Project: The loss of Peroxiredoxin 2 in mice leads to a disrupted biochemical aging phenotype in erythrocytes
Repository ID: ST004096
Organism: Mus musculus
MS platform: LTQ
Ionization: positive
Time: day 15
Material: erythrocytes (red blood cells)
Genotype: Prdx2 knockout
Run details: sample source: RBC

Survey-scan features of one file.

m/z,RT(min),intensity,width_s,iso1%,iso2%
224.1,5.65,3.4e4,4,-,-
438.4,5.65,3.3e4,3,-,-
133.1,5.65,3.1e4,3,-,-
443.4,5.65,2.5e4,3,-,-
256.3,5.65,2.4e4,4,-,-
176.2,5.65,2.0e4,6,-,-
192.2,5.65,1.9e4,4,-,-
572.3,5.65,1.1e4,3,-,-
777.2,5.65,1.1e4,2,-,-
146.1,5.65,9.7e3,5,-,-
350.2,5.66,3.5e4,2,-,-
218.3,5.66,2.1e4,2,-,-
163.3,5.66,2.0e4,2,-,-
243.3,5.66,1.8e4,3,-,-
425.5,5.66,1.8e4,3,-,-
444.3,5.66,1.8e4,4,-,-
403.4,5.66,1.7e4,4,-,-
305.2,5.66,1.6e4,4,-,-
510.2,5.66,1.3e4,7,-,-
216.4,5.66,1.3e4,3,-,-
286.2,5.66,1.2e4,13,-,-
487.6,5.66,1.2e4,4,-,-
289.3,5.66,9.9e3,3,-,-
254.2,5.66,9.7e3,5,-,-
431.4,5.66,6.4e4,4,-,-
428.1,5.66,5.7e4,2,-,-
409.2,5.66,5.4e4,5,-,-
427.2,5.66,4.9e4,5,-,-
454.0,5.66,4.9e4,3,-,-
157.2,5.66,4.6e4,3,-,-
393.2,5.66,4.4e4,2,-,-
840.4,5.66,4.2e4,3,-,-
433.4,5.66,4.0e4,4,-,-
822.1,5.66,4.0e4,2,-,-
336.6,5.66,3.8e4,3,-,-
434.3,5.66,3.8e4,5,-,-
825.4,5.66,3.7e4,3,-,-
838.5,5.66,3.7e4,2,-,-
744.0,5.66,3.5e4,2,60,-
790.5,5.66,3.2e4,4,-,-
432.4,5.66,3.1e4,3,-,-
104.2,5.66,2.9e4,4,-,-
415.3,5.66,2.9e4,3,-,-
447.3,5.66,2.9e4,5,45,-
850.5,5.66,2.6e4,4,-,-
316.2,5.66,2.6e4,2,-,-
387.3,5.66,2.6e4,3,-,-
484.3,5.66,2.6e4,4,48,26
375.3,5.66,2.5e4,6,-,-
436.1,5.66,2.5e4,4,-,-
298.1,5.66,2.4e4,4,-,-
820.3,5.66,2.3e4,3,-,-
477.4,5.66,2.3e4,3,-,-
363.2,5.66,2.3e4,4,-,-
343.3,5.66,2.3e4,4,-,-
814.5,5.66,2.3e4,3,-,-
345.2,5.66,2.0e4,4,-,-
268.3,5.66,2.0e4,3,-,-
719.7,5.66,2.0e4,2,-,-
315.2,5.66,1.9e4,5,-,-
405.3,5.66,1.9e4,5,-,-
473.4,5.66,1.9e4,3,-,-
322.4,5.66,1.9e4,5,-,-
844.1,5.66,1.9e4,3,-,-
280.1,5.66,1.8e4,6,-,-
376.3,5.66,1.8e4,6,-,-
451.3,5.66,1.8e4,4,-,-
212.2,5.66,1.8e4,4,-,-
709.2,5.66,1.8e4,4,-,-
430.4,5.66,1.8e4,2,-,-
520.4,5.66,1.8e4,3,-,-
306.3,5.66,1.7e4,5,-,-
247.1,5.66,1.7e4,4,-,-
679.7,5.66,1.7e4,4,-,-
255.2,5.66,1.6e4,8,-,-
848.4,5.66,1.6e4,5,-,-
870.3,5.66,1.6e4,6,-,-
493.3,5.66,1.5e4,4,-,-
137.1,5.66,1.5e4,4,-,-
388.2,5.66,1.5e4,8,-,-
302.1,5.66,1.4e4,4,-,-
377.4,5.66,1.4e4,4,-,-
491.2,5.66,1.3e4,4,-,-
717.2,5.66,1.3e4,2,-,-
261.2,5.66,1.3e4,5,-,-
333.2,5.66,1.3e4,4,-,-
546.1,5.66,1.2e4,4,-,-
446.3,5.66,1.2e4,3,-,-
274.2,5.66,1.2e4,8,-,-
505.3,5.66,1.1e4,3,-,-
276.3,5.66,1.1e4,6,-,-
310.3,5.66,1.0e4,5,-,-
413.2,5.67,5.5e4,7,-,-
313.1,5.67,5.2e4,2,-,-
482.2,5.67,4.8e4,6,39,-
335.3,5.67,4.6e4,2,-,-
737.5,5.67,4.5e4,3,22,-
307.1,5.67,4.5e4,7,-,-
793.5,5.67,4.3e4,5,-,-
890.2,5.67,4.3e4,3,-,-
362.2,5.67,3.3e4,3,-,-
449.9,5.67,3.2e4,5,-,-
308.2,5.67,2.8e4,2,-,-
361.4,5.67,2.4e4,3,-,-
368.3,5.67,2.4e4,7,-,-
246.2,5.67,2.1e4,7,-,-
464.1,5.67,2.1e4,2,-,-
314.2,5.67,2.0e4,3,-,-
366.3,5.67,2.0e4,2,-,-
303.3,5.67,2.0e4,8,-,-
771.5,5.67,1.8e4,6,-,-
295.2,5.67,1.7e4,3,-,-
231.2,5.67,1.7e4,4,-,-
296.1,5.67,1.7e4,4,-,-
365.3,5.67,1.6e4,5,-,-
294.2,5.67,1.6e4,4,-,-
237.2,5.67,1.6e4,4,-,-
497.4,5.67,1.5e4,6,-,-
349.2,5.67,1.5e4,2,-,-
290.0,5.67,1.5e4,5,-,-
230.1,5.67,1.5e4,7,-,-
339.3,5.67,1.5e4,6,-,-
370.3,5.67,1.4e4,4,-,-
864.0,5.67,1.4e4,3,-,-
309.3,5.67,1.4e4,4,-,-
241.2,5.67,1.3e4,2,-,-
700.5,5.67,1.3e4,3,-,-
916.1,5.67,1.3e4,2,-,-
748.7,5.67,1.3e4,6,-,-
221.1,5.67,1.2e4,6,-,-
556.1,5.67,1.2e4,4,-,-
265.2,5.67,1.2e4,6,-,-
287.2,5.67,1.2e4,8,-,-
638.4,5.67,1.2e4,4,-,-
429.8,5.67,1.1e4,4,-,-
407.5,5.68,3.9e4,7,-,-
856.5,5.68,3.8e4,4,66,-
323.3,5.68,3.3e4,4,-,-
477.9,5.68,2.7e4,3,-,-
858.6,5.68,2.7e4,2,47,-
728.7,5.68,2.7e4,5,-,-
453.4,5.68,2.5e4,4,-,-
340.4,5.68,2.2e4,5,-,-
862.2,5.68,2.1e4,5,-,-
369.4,5.68,2.1e4,5,-,-
874.5,5.68,2.1e4,3,-,-
748.1,5.68,2.0e4,4,-,-
886.5,5.68,2.0e4,3,-,-
351.3,5.68,1.9e4,5,-,-
220.1,5.68,1.8e4,6,-,-
423.2,5.68,1.8e4,3,-,-
437.0,5.68,1.7e4,3,-,-
291.2,5.68,1.7e4,2,-,-
542.2,5.68,1.7e4,3,-,-
466.3,5.68,1.6e4,2,-,-
678.5,5.68,1.6e4,3,-,-
389.3,5.68,1.4e4,6,-,-
404.4,5.68,1.4e4,8,-,-
257.2,5.68,1.4e4,6,-,-
292.2,5.68,1.3e4,3,-,-
228.2,5.68,1.3e4,4,-,-
293.2,5.68,1.3e4,6,-,-
577.5,5.68,1.3e4,4,-,-
680.4,5.68,1.2e4,3,-,-
253.2,5.68,1.2e4,5,-,-
218.9,5.68,1.1e4,5,-,-
644.3,5.68,1.1e4,4,-,-
468.1,5.68,1.1e4,3,-,-
587.5,5.68,1.1e4,3,-,-
288.2,5.68,9.8e3,6,-,-
435.4,5.68,4.0e4,6,-,-
830.5,5.68,2.8e4,4,-,-
297.2,5.68,2.5e4,6,-,-
312.3,5.68,2.3e4,3,-,-
337.9,5.68,2.2e4,4,-,-
357.2,5.68,2.2e4,4,-,-
301.2,5.68,2.1e4,5,-,-
750.4,5.68,2.1e4,3,-,-
344.1,5.68,2.1e4,4,-,-
741.3,5.68,1.8e4,2,-,-
373.2,5.68,1.8e4,3,-,-
318.2,5.68,1.7e4,6,-,-
890.9,5.68,1.6e4,2,86,-
379.4,5.68,1.6e4,5,-,-
371.3,5.68,1.5e4,6,-,-
372.2,5.68,1.5e4,5,-,-
347.2,5.68,1.4e4,7,-,-
775.2,5.68,1.4e4,2,-,-
416.2,5.68,1.3e4,4,-,-
317.3,5.68,1.3e4,3,-,-
600.0,5.68,1.3e4,4,-,-
441.4,5.69,5.6e4,4,42,-
282.2,5.69,2.5e4,4,-,-
532.4,5.69,1.8e4,6,-,-
381.4,5.69,1.8e4,2,-,-
872.8,5.69,1.7e4,4,-,-
300.2,5.69,1.6e4,5,-,-
887.9,5.69,1.6e4,5,-,-
422.2,5.69,1.5e4,5,-,-
666.0,5.69,1.5e4,4,46,-
880.6,5.69,1.0e4,6,-,-
876.5,5.70,4.5e4,5,85,-
854.5,5.70,4.2e4,4,63,-
773.6,5.70,3.6e4,4,-,-
765.5,5.70,2.4e4,4,-,-
533.4,5.70,2.1e4,5,-,-
378.3,5.70,2.0e4,5,-,-
676.4,5.70,1.7e4,4,-,-
374.2,5.70,1.4e4,6,-,-
490.4,5.70,1.4e4,4,-,-
903.8,5.70,1.3e4,6,-,-
698.4,5.70,1.3e4,3,-,-
348.1,5.70,1.1e4,5,-,-
751.5,5.70,5.1e4,4,-,-
392.1,5.70,4.4e4,6,-,-
837.4,5.70,2.2e4,6,-,-
328.2,5.70,1.6e4,4,-,-
475.4,5.71,7.4e4,2,37,-
818.5,5.71,4.5e4,6,65,-
453.2,5.71,4.3e4,2,-,-
823.5,5.71,3.8e4,1,-,-
346.2,5.71,3.4e4,3,-,-
822.5,5.71,3.4e4,2,-,-
798.5,5.71,2.9e4,3,63,-
429.2,5.71,2.9e4,5,-,-
445.3,5.71,2.7e4,6,-,-
742.3,5.71,2.4e4,2,-,-
912.1,5.71,2.3e4,4,-,-
800.7,5.71,2.3e4,4,-,-
828.0,5.71,2.1e4,2,-,-
860.3,5.71,2.1e4,6,-,-
414.4,5.71,2.0e4,8,-,-
321.3,5.71,1.8e4,6,-,-
867.8,5.71,1.7e4,2,-,-
853.3,5.71,1.7e4,4,-,-
547.4,5.71,1.6e4,10,-,-
882.8,5.71,1.6e4,5,-,-
778.4,5.71,1.4e4,6,-,-
913.7,5.71,1.4e4,4,-,-
455.2,5.71,1.3e4,3,-,-
509.4,5.71,1.1e4,4,-,-
918.8,5.71,9.9e3,5,-,-
384.3,5.72,4.4e4,3,-,-
816.5,5.72,3.1e4,5,62,-
720.4,5.72,2.6e4,8,42,-
383.5,5.72,2.2e4,4,-,-
284.4,5.72,1.5e4,6,-,-
400.4,5.72,1.5e4,6,-,-
677.4,5.72,1.4e4,3,-,-
503.4,5.72,1.3e4,8,-,-
774.6,5.72,1.2e4,3,-,-
366.1,5.72,1.2e4,3,-,-
916.4,5.72,1.1e4,3,-,-
801.8,5.72,6.2e4,4,60,-
385.3,5.72,3.7e4,3,-,-
815.6,5.72,2.1e4,4,-,-
367.3,5.72,2.1e4,4,-,-
406.3,5.72,1.8e4,6,-,-
633.5,5.72,1.7e4,2,52,-
310.4,5.72,1.3e4,2,-,-
548.0,5.73,5.7e4,2,-,-
459.4,5.73,1.6e4,4,32,-
628.5,5.73,1.3e4,2,-,-
258.2,5.73,1.1e4,3,-,-
693.6,5.73,1.0e4,3,-,-
548.2,5.74,5.5e4,3,28,-
399.1,5.74,4.1e4,2,41,-
813.5,5.74,3.9e4,2,-,-
524.5,5.74,1.9e4,2,-,-
540.3,5.74,1.5e4,2,-,-
525.4,5.74,1.2e4,3,-,-
823.8,5.74,1.1e4,2,-,-
852.5,5.74,1.0e4,4,-,-
262.2,5.74,1.0e4,3,-,-
793.7,5.74,5.0e4,4,-,-
496.4,5.74,3.3e4,2,-,-
398.2,5.74,2.4e4,2,-,-
501.4,5.74,1.3e4,6,-,-
326.4,5.74,1.1e4,7,-,-
412.4,5.75,3.5e4,11,-,-
831.2,5.76,4.0e4,2,-,-
452.3,5.76,2.6e4,2,-,-
349.3,5.76,1.1e4,2,-,-
275.2,5.76,1.0e4,2,-,-
842.0,5.76,4.2e4,4,68,-
824.6,5.76,2.5e4,3,-,-
240.2,5.76,1.7e4,10,-,-
219.2,5.77,1.6e4,8,-,-
440.1,5.78,3.1e4,5,-,-
844.9,5.78,2.0e4,2,-,-
364.2,5.78,1.5e4,2,-,-
885.7,5.78,1.3e4,2,-,-
785.5,5.78,5.4e4,8,-,-
200.1,5.78,3.8e4,11,-,-
344.1,5.78,2.9e4,4,-,-
386.3,5.78,1.4e4,6,-,-
134.2,5.78,1.2e4,4,-,-
366.3,5.78,9.7e3,9,-,-
872.2,5.79,3.4e4,2,34,-
859.8,5.79,3.1e4,2,-,-
343.6,5.79,3.0e4,4,-,-
801.6,5.79,2.8e4,2,-,-
105.1,5.79,1.1e4,6,-,-
825.1,5.80,2.9e4,2,40,-
828.6,5.80,2.5e4,2,-,-
853.3,5.80,2.4e4,4,-,-
836.4,5.80,2.3e4,3,-,-
862.2,5.80,2.0e4,4,-,-
846.1,5.80,1.6e4,5,-,-
850.6,5.80,1.1e4,4,-,-
425.1,5.80,1.0e4,4,-,-
250.1,5.80,9.9e3,7,-,-
411.2,5.80,6.3e4,4,-,-
489.4,5.80,4.3e4,3,36,-
740.4,5.80,3.8e4,5,44,18
807.7,5.80,3.7e4,6,-,-
224.1,5.80,3.6e4,10,-,-
871.3,5.80,3.3e4,4,-,-
337.1,5.80,2.1e4,2,-,-
338.1,5.80,1.6e4,5,-,-
890.4,5.80,1.5e4,7,79,-
378.3,5.80,1.2e4,2,-,-
371.1,5.80,1.0e4,5,-,-
362.2,5.81,2.3e4,5,-,-
447.3,5.81,1.6e4,2,-,-
586.4,5.81,1.6e4,5,-,-
312.6,5.81,1.4e4,5,-,-
855.0,5.81,1.4e4,4,-,-
256.2,5.81,1.4e4,6,-,-
844.5,5.81,1.3e4,6,-,-
526.1,5.81,1.3e4,2,-,-
605.5,5.81,9.9e3,6,-,-
174.2,5.82,2.3e4,12,-,-
131.2,5.82,2.0e4,3,-,-
860.4,5.82,1.8e4,3,-,-
232.1,5.82,1.7e4,6,-,-
467.3,5.82,1.7e4,4,-,-
528.3,5.82,1.6e4,15,-,-
435.1,5.82,1.6e4,4,-,-
587.2,5.82,1.4e4,2,-,-
311.3,5.82,1.2e4,9,-,-
874.2,5.82,1.1e4,4,-,-
538.3,5.82,1.0e4,3,-,-
703.4,5.82,1.0e4,5,-,-
838.4,5.83,3.4e4,3,-,-
453.7,5.83,3.3e4,6,-,-
160.3,5.83,3.1e4,6,-,-
211.2,5.83,2.4e4,2,-,-
235.1,5.83,2.1e4,2,-,-
188.1,5.83,1.9e4,8,-,-
304.1,5.83,1.9e4,5,-,-
273.2,5.83,1.8e4,6,-,-
824.5,5.83,1.6e4,2,-,-
221.1,5.83,1.4e4,8,-,-
306.5,5.83,1.3e4,3,-,-
416.5,5.83,1.3e4,2,-,-
305.2,5.83,1.2e4,6,-,-
290.1,5.83,1.2e4,6,-,-
852.5,5.83,1.1e4,2,-,-
319.2,5.83,1.1e4,5,-,-
253.2,5.83,1.1e4,5,-,-
612.4,5.83,1.0e4,5,-,-
234.1,5.83,3.4e4,7,-,-
410.2,5.83,2.9e4,7,-,-
853.9,5.83,2.7e4,3,-,-
190.1,5.83,1.9e4,11,-,-
735.6,5.83,1.6e4,5,-,-
865.5,5.83,1.5e4,5,-,-
259.2,5.83,1.4e4,5,-,-
358.1,5.83,1.3e4,5,-,-
156.1,5.83,1.2e4,3,-,-
236.1,5.83,1.1e4,4,-,-
519.4,5.83,1.1e4,3,-,-
321.3,5.83,1.1e4,3,-,-
569.4,5.83,1.0e4,3,-,-
379.7,5.83,9.8e3,2,-,-
306.1,5.83,9.6e3,2,-,-
898.0,5.84,4.1e4,2,-,-
370.2,5.84,4.1e4,2,-,-
194.1,5.84,3.5e4,10,-,-
103.2,5.84,2.8e4,11,-,-
408.7,5.84,2.2e4,4,-,-
399.4,5.84,2.1e4,10,-,-
876.6,5.84,1.8e4,6,80,-
642.4,5.84,1.3e4,2,-,-
846.5,5.84,9.8e3,4,-,-
208.2,5.84,4.1e4,5,-,-
790.5,5.84,3.5e4,5,-,-
604.7,5.84,2.5e4,4,-,-
431.4,5.84,2.4e4,4,-,-
900.1,5.84,2.3e4,5,47,-
440.3,5.84,2.1e4,5,-,-
215.2,5.84,1.6e4,3,-,-
455.1,5.84,1.4e4,4,-,-
230.2,5.84,1.4e4,9,-,-
254.2,5.84,1.1e4,2,-,-
276.1,5.84,1.0e4,4,-,-
897.6,5.85,6.5e4,2,-,-
867.5,5.85,3.9e4,5,-,-
821.6,5.85,1.8e4,9,-,-
